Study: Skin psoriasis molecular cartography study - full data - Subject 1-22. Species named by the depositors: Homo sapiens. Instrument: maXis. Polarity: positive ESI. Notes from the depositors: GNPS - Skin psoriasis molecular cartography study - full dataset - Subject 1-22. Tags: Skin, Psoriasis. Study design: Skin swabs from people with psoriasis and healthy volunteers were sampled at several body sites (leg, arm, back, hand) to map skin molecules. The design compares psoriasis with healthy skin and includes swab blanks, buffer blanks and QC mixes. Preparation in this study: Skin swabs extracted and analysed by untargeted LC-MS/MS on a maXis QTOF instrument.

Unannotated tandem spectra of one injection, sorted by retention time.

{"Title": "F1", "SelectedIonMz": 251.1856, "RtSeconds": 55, "mz": [77.0617, 97.0279, 99.0442, 99.0819, 101.0613, 115.0700, 117.0896, 120.0805, 135.1034, 141.0923, 143.1021, 151.0586, 158.1231, 166.0836, 175.1398, 181.1578, 198.9338, 204.1604, 215.0882, 217.0386, 230.1496, 232.0866, 232.1138, 232.1611, 233.1113, 233.1900, 235.1407, 251.1846], "height": [20, 18, 16, 18, 38, 17, 100, 16, 54, 16, 18, 25, 28, 41, 16, 16, 17, 22, 19, 16, 15, 18, 15, 20, 24, 17, 33, 84]}

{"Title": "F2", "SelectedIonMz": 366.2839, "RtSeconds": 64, "mz": [99.0797, 100.0835, 117.0887, 137.0599, 143.1127, 156.0752, 157.0996, 157.1252, 175.1349, 181.0810, 183.0971, 184.0978, 185.0810, 188.0673, 193.0908, 205.0991, 206.1012, 209.0791, 211.0814, 215.1608, 240.0419, 253.1388, 314.0880, 326.0146, 333.0410, 346.2520, 347.3153, 349.2555], "height": [29, 21, 24, 13, 13, 16, 13, 27, 23, 34, 39, 14, 13, 18, 21, 43, 40, 27, 24, 30, 16, 15, 12, 15, 13, 14, 14, 100]}

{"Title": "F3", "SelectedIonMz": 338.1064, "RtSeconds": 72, "mz": [149.0586, 172.9725, 179.0007, 179.0197, 183.0986, 184.1010, 188.0753, 188.0987, 193.0822, 205.0994, 206.1026, 208.1084, 211.1755, 221.2326, 223.0890, 225.1115, 226.1135, 267.0316, 278.1077, 279.1357, 280.1136, 318.0537, 319.2823, 321.1456, 321.1848, 323.2618, 336.1729, 338.1084], "height": [5, 7, 7, 8, 16, 10, 7, 5, 6, 15, 11, 8, 5, 9, 17, 15, 9, 8, 9, 6, 8, 7, 15, 8, 10, 9, 6, 100]}

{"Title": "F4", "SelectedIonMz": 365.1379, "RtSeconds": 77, "mz": [99.0803, 115.0773, 117.0900, 136.0682, 146.0556, 157.1241, 167.0691, 168.0753, 175.1379, 181.0763, 183.1000, 183.1250, 185.0825, 186.0817, 188.0702, 189.0489, 193.1361, 205.0955, 206.0976, 207.0617, 221.0488, 263.0872, 280.0477, 295.1028, 304.1619, 349.2602, 363.2133, 365.1370], "height": [10, 10, 13, 25, 14, 19, 10, 7, 9, 8, 27, 8, 25, 9, 66, 8, 9, 63, 13, 8, 8, 10, 10, 12, 8, 77, 12, 100]}

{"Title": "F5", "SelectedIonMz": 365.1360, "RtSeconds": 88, "mz": [101.0962, 117.0883, 125.0665, 136.0742, 143.1113, 147.0351, 153.0531, 157.1196, 167.0356, 167.0683, 183.1003, 184.1118, 185.0814, 188.0734, 205.0909, 207.0986, 215.1696, 217.0337, 217.1387, 233.1726, 271.0658, 282.1033, 303.0822, 309.2113, 320.1890, 349.2587, 350.2659, 365.1414], "height": [18, 22, 12, 13, 15, 12, 12, 47, 14, 22, 23, 13, 37, 47, 47, 14, 12, 16, 13, 19, 12, 14, 13, 13, 13, 92, 42, 100]}

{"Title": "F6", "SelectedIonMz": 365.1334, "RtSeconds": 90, "mz": [99.0827, 117.0908, 147.0793, 157.1301, 166.0823, 167.0688, 168.0781, 173.1563, 175.1319, 181.0834, 183.0958, 185.0801, 186.0859, 188.0708, 204.0405, 205.1031, 206.0917, 207.0961, 215.0598, 215.1790, 258.1185, 304.1015, 309.1805, 329.0845, 333.1385, 349.2050, 349.2562, 365.1351], "height": [19, 10, 9, 23, 8, 27, 18, 8, 21, 23, 13, 13, 10, 17, 8, 22, 8, 20, 10, 9, 10, 9, 12, 10, 10, 18, 82, 100]}

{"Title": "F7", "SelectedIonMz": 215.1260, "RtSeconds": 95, "mz": [99.0393, 101.0582, 109.0972, 115.0374, 123.1177, 135.0317, 161.0271, 167.0773, 170.1153, 179.1136, 181.0787, 181.1216, 195.9395, 197.1239, 198.1175, 199.0963, 200.1062, 205.0759, 215.1235], "height": [8, 6, 7, 8, 9, 9, 11, 8, 3, 9, 5, 5, 7, 7, 7, 22, 9, 6, 100]}

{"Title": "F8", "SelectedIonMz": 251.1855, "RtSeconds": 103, "mz": [97.0663, 101.0590, 111.0772, 117.0893, 121.0996, 123.0813, 141.0884, 163.1179, 170.1188, 174.9820, 175.1346, 186.1446, 191.1404, 192.0623, 193.1417, 205.0678, 205.1175, 209.0850, 214.1068, 215.0012, 217.0401, 217.1065, 217.1276, 221.0465, 231.9847, 233.2154, 235.1120, 235.1573], "height": [11, 12, 17, 100, 13, 11, 10, 13, 13, 18, 19, 12, 17, 14, 15, 14, 11, 11, 12, 16, 18, 12, 11, 9, 10, 20, 18, 16]}

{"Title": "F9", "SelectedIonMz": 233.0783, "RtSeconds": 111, "mz": [87.0427, 93.0803, 101.0598, 109.0652, 135.0988, 137.0960, 139.0813, 143.0327, 151.0737, 155.0688, 155.1070, 169.1223, 173.0833, 173.1320, 174.0798, 182.0938, 186.1380, 197.0836, 199.0997, 210.1342, 213.1151, 214.0781, 214.1454, 215.0869, 217.1047, 217.1402, 221.0260, 233.0784], "height": [6, 4, 8, 9, 11, 5, 8, 4, 6, 12, 8, 8, 8, 7, 9, 7, 6, 14, 9, 8, 7, 8, 5, 6, 48, 9, 7, 100]}

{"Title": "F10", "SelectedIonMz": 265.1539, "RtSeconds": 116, "mz": [97.0620, 99.0776, 120.0800, 121.0844, 129.1135, 133.0875, 137.0228, 156.1116, 158.1018, 162.0910, 165.0928, 166.0867, 167.0720, 173.0936, 175.0289, 179.0035, 188.0955, 192.1409, 207.0960, 209.1148, 211.1081, 229.0727, 230.9931, 231.1289, 247.0512, 247.1039, 247.1573, 265.1515], "height": [11, 9, 45, 19, 14, 9, 8, 8, 9, 14, 10, 45, 10, 19, 13, 9, 11, 8, 18, 13, 10, 10, 10, 16, 10, 9, 15, 100]}

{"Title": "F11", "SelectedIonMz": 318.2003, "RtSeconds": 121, "mz": [97.0646, 115.0371, 139.0343, 149.0594, 150.0620, 159.0775, 166.0663, 178.0669, 182.0863, 185.0785, 188.0578, 194.0585, 194.2081, 199.1490, 200.1026, 209.0832, 216.1245, 219.1320, 227.0936, 248.0811, 249.1505, 251.0902, 265.1437, 285.1675, 299.1078, 300.1927, 316.2110, 318.2018], "height": [18, 33, 21, 30, 30, 32, 32, 20, 24, 30, 25, 29, 18, 20, 72, 47, 20, 20, 33, 19, 19, 29, 22, 21, 25, 54, 20, 100]}

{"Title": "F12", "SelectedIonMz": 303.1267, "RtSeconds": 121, "mz": [89.0563, 97.0655, 137.0593, 138.0625, 141.0918, 157.1348, 169.0807, 174.1031, 181.0655, 182.1952, 184.1076, 199.1493, 211.0686, 213.0954, 225.0967, 241.0895, 241.1382, 257.0737, 265.1544, 267.1209, 273.1096, 275.1561, 283.2543, 284.1188, 285.1143, 287.1562, 301.1740, 303.1225], "height": [3, 3, 100, 12, 3, 5, 3, 3, 5, 3, 3, 4, 3, 3, 3, 6, 3, 3, 3, 3, 6, 3, 2, 3, 3, 3, 3, 3]}

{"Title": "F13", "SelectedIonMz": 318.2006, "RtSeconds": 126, "mz": [89.0608, 109.0667, 113.0699, 114.0745, 116.0691, 150.0620, 159.0703, 170.0630, 173.0255, 182.0556, 185.0786, 192.0732, 194.0567, 194.1066, 197.0808, 200.1010, 204.0771, 209.0814, 227.0895, 253.1089, 263.0953, 264.0945, 281.1027, 283.1528, 300.1927, 302.1625, 316.2144, 318.2016], "height": [12, 9, 11, 9, 21, 10, 13, 9, 8, 11, 18, 17, 31, 8, 37, 43, 8, 43, 18, 10, 19, 10, 23, 11, 27, 14, 8, 100]}

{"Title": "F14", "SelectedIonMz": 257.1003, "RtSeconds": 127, "mz": [95.0833, 119.0857, 121.0661, 125.0594, 125.0952, 135.0815, 137.0583, 138.0644, 139.0347, 153.1260, 161.0984, 163.0723, 165.0886, 176.1014, 181.0828, 187.0725, 189.0015, 193.0845, 193.1560, 195.0599, 215.0578, 216.1134, 223.0957, 223.1507, 237.1123, 240.0984, 241.1099, 257.0997], "height": [3, 4, 4, 7, 5, 6, 10, 4, 3, 5, 5, 5, 4, 4, 4, 3, 5, 3, 4, 4, 4, 4, 6, 4, 4, 5, 4, 100]}

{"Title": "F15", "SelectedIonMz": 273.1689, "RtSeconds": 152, "mz": [95.0529, 97.0668, 102.0974, 107.0709, 109.0642, 114.0586, 132.1014, 137.0932, 138.0698, 142.0469, 143.1044, 146.0449, 155.1053, 165.0868, 173.1203, 189.0891, 221.1201, 227.1261, 237.1220, 237.1526, 239.1291, 245.0724, 247.0928, 254.1395, 254.1758, 255.1182, 258.1492, 273.1673], "height": [3, 4, 4, 4, 4, 4, 5, 5, 4, 4, 4, 4, 8, 5, 6, 3, 5, 4, 3, 4, 5, 4, 4, 4, 4, 5, 4, 100]}

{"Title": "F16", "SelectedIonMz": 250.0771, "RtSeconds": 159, "mz": [85.0275, 98.9728, 107.0460, 111.0423, 111.0808, 117.0900, 121.1020, 143.1080, 153.0980, 157.0852, 170.9964, 175.0347, 175.0950, 176.0324, 176.1036, 185.1226, 193.0679, 202.0649, 203.0683, 213.1086, 215.1262, 219.0144, 223.0594, 231.1202, 231.1543, 234.1175, 241.0735, 250.0763], "height": [23, 18, 21, 12, 22, 41, 27, 12, 18, 23, 19, 11, 34, 17, 12, 11, 21, 21, 11, 53, 21, 18, 13, 94, 11, 13, 13, 100]}

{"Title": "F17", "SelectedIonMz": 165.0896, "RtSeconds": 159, "mz": [105.0351, 105.0674, 113.0958, 120.0396, 123.0781, 123.1147, 125.0963, 129.0681, 131.0029, 132.0540, 133.0327, 135.1060, 142.9648, 146.0537, 147.0487, 147.0782, 149.0600, 149.0907, 165.0878], "height": [13, 11, 16, 12, 12, 10, 12, 11, 17, 12, 13, 14, 16, 21, 9, 13, 12, 8, 100]}

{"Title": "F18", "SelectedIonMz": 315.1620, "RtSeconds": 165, "mz": [105.0343, 131.0484, 141.0889, 149.0592, 150.0638, 151.0733, 157.0773, 165.0525, 171.0798, 175.0772, 199.0780, 208.0784, 211.0744, 225.0901, 239.0864, 253.0892, 271.0949, 273.1129, 279.1371, 280.1415, 281.1342, 295.1299, 297.1532, 298.1517, 298.1964, 299.1202, 299.1523, 313.2022], "height": [9, 5, 5, 100, 7, 6, 5, 5, 4, 7, 5, 6, 21, 5, 6, 4, 8, 5, 12, 8, 6, 7, 9, 5, 5, 4, 4, 11]}

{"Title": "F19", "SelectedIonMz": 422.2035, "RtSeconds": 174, "mz": [99.0779, 120.0352, 151.0367, 157.1246, 167.0726, 181.0877, 182.0593, 187.1133, 206.1237, 217.0843, 237.1087, 249.1103, 250.1127, 251.1267, 265.1502, 290.1623, 291.1610, 291.1804, 295.1393, 332.1260, 351.1442, 369.1333, 387.1815, 403.1390, 405.1895, 407.2984, 414.1745, 422.2041], "height": [11, 8, 19, 26, 89, 13, 7, 9, 8, 16, 13, 22, 14, 11, 9, 100, 12, 12, 9, 8, 10, 8, 21, 11, 12, 11, 8, 82]}

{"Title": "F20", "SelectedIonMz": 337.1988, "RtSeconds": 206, "mz": [89.0578, 95.0848, 101.0602, 107.0880, 109.0638, 141.0765, 166.0870, 167.0703, 177.0096, 177.0688, 191.1213, 195.0993, 207.1356, 209.1974, 233.1974, 266.1378, 267.0901, 291.1636, 292.1948, 293.1335, 312.2046, 319.1418, 319.1847, 319.2139, 319.2841, 321.1706, 335.1832, 337.1964], "height": [3, 4, 7, 3, 5, 3, 4, 4, 4, 4, 4, 4, 4, 3, 3, 3, 8, 3, 4, 3, 4, 3, 5, 5, 4, 5, 12, 100]}

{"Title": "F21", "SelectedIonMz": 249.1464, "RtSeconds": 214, "mz": [97.0613, 109.0639, 115.0387, 117.0746, 117.0900, 123.0819, 125.0561, 126.0964, 131.0905, 134.0105, 135.0800, 135.1015, 145.1057, 157.0714, 169.0793, 169.1201, 176.0584, 177.1419, 189.0480, 189.1212, 191.1019, 221.2726, 231.0569, 231.1137, 231.1361, 232.1330, 233.1163, 249.1453], "height": [3, 5, 3, 3, 3, 2, 3, 2, 3, 3, 3, 3, 4, 3, 3, 3, 3, 2, 3, 5, 3, 3, 3, 3, 3, 3, 3, 100]}

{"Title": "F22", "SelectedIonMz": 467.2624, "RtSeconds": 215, "mz": [99.0430, 111.0462, 127.0749, 155.0706, 173.0816, 179.1057, 199.0982, 217.0623, 217.1072, 218.1102, 235.1197, 239.1226, 261.1337, 262.1365, 267.1578, 305.1395, 316.1584, 323.1719, 345.1519, 389.1777, 407.2016, 433.2068, 434.2127, 449.2502, 451.2261, 451.2657, 465.2502, 467.2624], "height": [11, 6, 7, 34, 54, 6, 6, 8, 69, 16, 11, 9, 20, 11, 10, 7, 6, 13, 15, 15, 6, 79, 15, 10, 12, 11, 54, 100]}

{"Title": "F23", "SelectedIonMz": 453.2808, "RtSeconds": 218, "mz": [147.0778, 155.0700, 157.1259, 173.0825, 209.1176, 211.0964, 217.1091, 218.1088, 249.1423, 250.1447, 251.1237, 261.1343, 262.1371, 345.1537, 347.1738, 389.1834, 393.2096, 417.2608, 420.1623, 433.2125, 433.2501, 434.2531, 435.2336, 435.2667, 437.2401, 451.2661, 451.3448, 453.2826], "height": [2, 5, 3, 8, 3, 4, 8, 3, 3, 2, 3, 9, 3, 2, 2, 2, 2, 2, 2, 4, 5, 4, 3, 6, 6, 45, 2, 100]}

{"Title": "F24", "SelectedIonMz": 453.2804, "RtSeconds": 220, "mz": [137.0952, 141.0922, 147.1162, 155.0682, 155.1069, 165.0880, 183.0996, 217.1027, 247.0832, 249.1476, 261.1351, 265.1459, 267.1629, 305.1569, 323.1553, 331.1148, 336.1469, 337.1675, 351.2120, 393.2250, 417.2092, 417.2576, 433.2207, 433.2565, 435.2706, 437.2398, 451.2660, 453.2828], "height": [2, 3, 2, 2, 3, 3, 2, 2, 2, 2, 2, 2, 2, 2, 2, 2, 2, 2, 3, 3, 2, 2, 2, 4, 5, 4, 50, 100]}

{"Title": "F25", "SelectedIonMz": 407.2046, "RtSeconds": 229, "mz": [121.0705, 137.0577, 143.1067, 157.1233, 167.0717, 169.0877, 181.0479, 183.1143, 203.0877, 217.1379, 245.1130, 245.1409, 249.1065, 251.1278, 265.1433, 266.1428, 293.1354, 315.1869, 335.1971, 373.1964, 373.2329, 389.1979, 391.2175, 405.1563, 405.1920, 405.2208, 405.2913, 407.2052], "height": [4, 5, 3, 4, 4, 4, 6, 3, 3, 4, 3, 3, 4, 52, 5, 4, 13, 5, 5, 5, 5, 8, 4, 3, 9, 10, 3, 100]}

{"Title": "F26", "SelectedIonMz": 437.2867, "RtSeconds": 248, "mz": [155.0695, 155.1093, 161.0922, 168.0712, 181.0495, 187.0773, 193.1153, 197.1144, 205.1239, 209.0801, 211.1299, 233.1522, 235.0930, 237.1472, 247.1345, 251.1783, 277.1871, 361.2033, 403.2702, 405.2352, 417.2409, 418.2548, 419.2761, 420.2795, 435.1987, 435.2349, 435.2729, 437.2867], "height": [1, 2, 1, 2, 2, 2, 1, 1, 2, 1, 2, 1, 1, 1, 1, 1, 1, 1, 1, 1, 5, 3, 7, 2, 3, 14, 31, 100]}

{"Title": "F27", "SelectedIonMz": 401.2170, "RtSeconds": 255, "mz": [123.0427, 123.0808, 125.0978, 175.0931, 183.1009, 184.0699, 193.1212, 205.1203, 211.1342, 213.1110, 221.1196, 229.0818, 249.1095, 249.1752, 363.2510, 365.1922, 365.2395, 366.2336, 367.2117, 367.2474, 381.2261, 381.2725, 383.1533, 383.2050, 384.2393, 385.2176, 399.2307, 401.2188], "height": [10, 11, 27, 13, 14, 9, 10, 10, 9, 9, 10, 10, 22, 11, 12, 21, 15, 10, 9, 12, 12, 9, 14, 12, 11, 12, 9, 100]}

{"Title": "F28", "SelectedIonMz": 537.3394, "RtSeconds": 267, "mz": [99.0438, 107.0869, 177.0555, 177.0873, 184.0736, 205.0861, 231.1816, 251.1263, 267.1542, 290.2107, 309.1616, 323.0929, 333.2325, 419.2342, 501.3244, 503.2599, 503.2951, 517.2725, 517.3112, 518.3066, 519.3291, 520.2578, 520.3273, 521.3450, 534.3079, 535.2928, 535.3257, 537.3412], "height": [3, 3, 4, 3, 5, 4, 3, 5, 5, 5, 3, 3, 3, 5, 4, 3, 3, 3, 11, 4, 8, 3, 5, 5, 8, 34, 54, 100]}

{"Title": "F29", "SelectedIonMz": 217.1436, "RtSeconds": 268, "mz": [79.0558, 83.0840, 91.0519, 95.0863, 97.1006, 98.1032, 99.0507, 107.0855, 113.0597, 125.0961, 131.1071, 135.0799, 143.1064, 153.0908, 155.0712, 171.0972, 171.1385, 171.1679, 173.0672, 181.0827, 183.1379, 189.1127, 190.1112, 199.0959, 199.1321, 201.1114, 202.1195, 217.1459], "height": [4, 7, 4, 4, 19, 2, 3, 6, 4, 18, 3, 2, 2, 3, 3, 3, 5, 3, 2, 3, 6, 7, 2, 3, 9, 3, 3, 100]}

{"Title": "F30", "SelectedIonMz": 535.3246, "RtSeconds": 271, "mz": [95.0873, 125.0637, 125.0949, 177.0528, 191.1037, 225.0741, 245.1414, 249.1456, 267.1524, 309.1713, 335.1831, 377.1914, 399.2465, 419.2368, 477.2817, 481.2923, 491.2924, 497.2972, 497.3415, 517.2724, 517.3223, 518.3192, 519.2839, 519.3297, 520.3202, 532.3002, 533.3036, 535.3217], "height": [3, 3, 3, 3, 3, 3, 4, 4, 3, 6, 5, 3, 3, 3, 4, 3, 3, 3, 4, 5, 4, 4, 3, 7, 3, 4, 37, 100]}
